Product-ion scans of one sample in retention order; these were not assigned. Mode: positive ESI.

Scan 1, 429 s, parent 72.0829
41.9113 17
42.0370 100
48.0465 17
49.0659 17
49.9281 17
53.3338 17
55.8034 17
56.0462 20
56.4182 17
56.5576 17
56.9727 17
57.6216 17
60.2114 17
60.3729 17
60.6298 17
60.9311 17
62.0120 17
62.1460 17
62.7324 17
63.0110 17
63.1840 17
72.0809 20

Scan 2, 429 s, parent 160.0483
42.0342 12
44.9798 24
53.0406 12
54.0350 24
55.0553 24
56.0493 24
57.9891 12
58.9984 36
60.0523 12
61.0156 24
68.0522 69
70.0679 36
70.9968 36
72.0856 12
73.0169 12
80.0564 24
85.0135 36
86.0090 92
87.0299 24
97.0133 24
100.0797 36
114.0407 100

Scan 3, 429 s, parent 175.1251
43.0545 2
60.0556 8
70.0668 100
71.0501 3
72.0844 7
84.0831 6
88.0806 2
101.0182 2
116.0743 4
130.0997 2

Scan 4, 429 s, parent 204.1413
41.0406 6
43.0213 9
56.0567 6
60.0469 6
69.0354 6
70.0668 23
80.0539 12
81.0352 9
82.0300 6
83.0143 6
84.0818 100
85.0317 9
87.0339 6
96.0468 25
97.0341 6
98.0612 12
109.0391 6
112.0251 6
126.0568 12
130.0564 6
138.0597 16
144.0667 15

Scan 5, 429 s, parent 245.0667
46.0664 18
51.9177 18
70.0726 36
71.0513 18
80.0514 36
84.0857 54
85.0861 18
86.0781 18
88.0239 36
99.0476 18
108.0581 36
110.0555 18
112.0564 54
113.0464 18
114.0437 36
116.0697 36
134.0225 18
142.0378 100
156.0129 72
182.0374 36
184.0795 36
200.0410 36

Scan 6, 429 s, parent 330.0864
70.0668 28
127.0925 19
136.0475 9
140.0816 9
151.0502 19
152.0363 28
176.0221 19
176.1303 19
191.0486 28
201.0400 47
239.0767 19
255.0501 38
256.0319 38
266.7835 19
267.0498 19
273.0614 19
279.0670 19
285.0645 100
295.0353 19
312.0855 19
313.0720 19
330.0894 78

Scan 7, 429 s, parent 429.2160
49.9042 25
60.0392 25
70.0715 25
84.0702 25
88.0252 25
93.9047 25
98.0348 25
112.0906 25
122.0746 25
129.1046 50
136.0656 100
137.0690 50
147.1173 25
152.0346 50
156.0638 25
165.0089 25
184.0109 25
185.1011 25
190.2162 25
195.0790 25
227.1178 100
332.1609 75

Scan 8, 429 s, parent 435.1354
76.0231 54
84.0780 27
126.0647 27
130.0548 27
135.1181 13
147.1156 27
150.0621 13
152.0883 13
157.0397 13
158.0876 13
162.0293 85
168.0721 27
170.0328 13
171.0643 13
179.0538 100
233.0718 54
245.0634 27
248.0447 27
280.1316 27
284.0616 27
308.1036 95
394.0434 54

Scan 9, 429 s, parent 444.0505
97.0299 6
135.0315 2
152.0623 100

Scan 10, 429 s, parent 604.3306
97.0355 2
129.1062 4
135.0331 2
152.0606 44
195.0535 2
204.0743 2
223.0842 2
245.0678 2
246.1581 4
262.1418 2
280.1080 2
294.1115 2
295.9944 2
308.9009 2
312.1675 2
328.1467 2
368.7228 2
390.1780 2
399.1904 2
401.2119 2
410.1879 2
604.3300 100

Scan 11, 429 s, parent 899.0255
54.0546 14
86.1016 14
175.8711 14
182.1322 14
324.0076 14
348.9998 14
407.7919 14
439.3569 14
443.8784 14
444.4146 14
461.7401 14
480.0772 27
497.2691 14
500.2791 14
547.8893 14
575.0643 14
587.3188 14
589.3197 14
604.3231 100
623.3126 14
856.4969 27
899.0345 85

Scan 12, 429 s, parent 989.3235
70.0656 67
120.0813 67
267.0177 33
267.2129 33
268.1717 33
286.1808 67
287.1897 67
292.1048 33
343.2216 67
470.2375 100
514.3362 67
559.2805 67
589.7906 67
665.1489 67
774.1155 67
843.1004 67
851.4127 67
899.0051 100
899.1483 67
899.4180 67
920.5300 67
923.4916 67

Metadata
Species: Homo sapiens
Mass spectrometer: ABI Sciex 6600 TripleTOF
Preparation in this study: Cells extracted with acetonitrile:methanol:water 2:2:1 with labeled internal standards, homogenized, sonicated, dried, reconstituted in 50% acetonitrile; HILIC (BEH Amide) UPLC with TripleTOF 6600 IDA, positive mode.
Genotype: wild type
Material: breast cancer cells
Strain: MCF-7
Sample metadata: chromatography: Reversed phase; ACQUITY UPLC BEH Amide (100 x 2.1mm,1.7um)
Study: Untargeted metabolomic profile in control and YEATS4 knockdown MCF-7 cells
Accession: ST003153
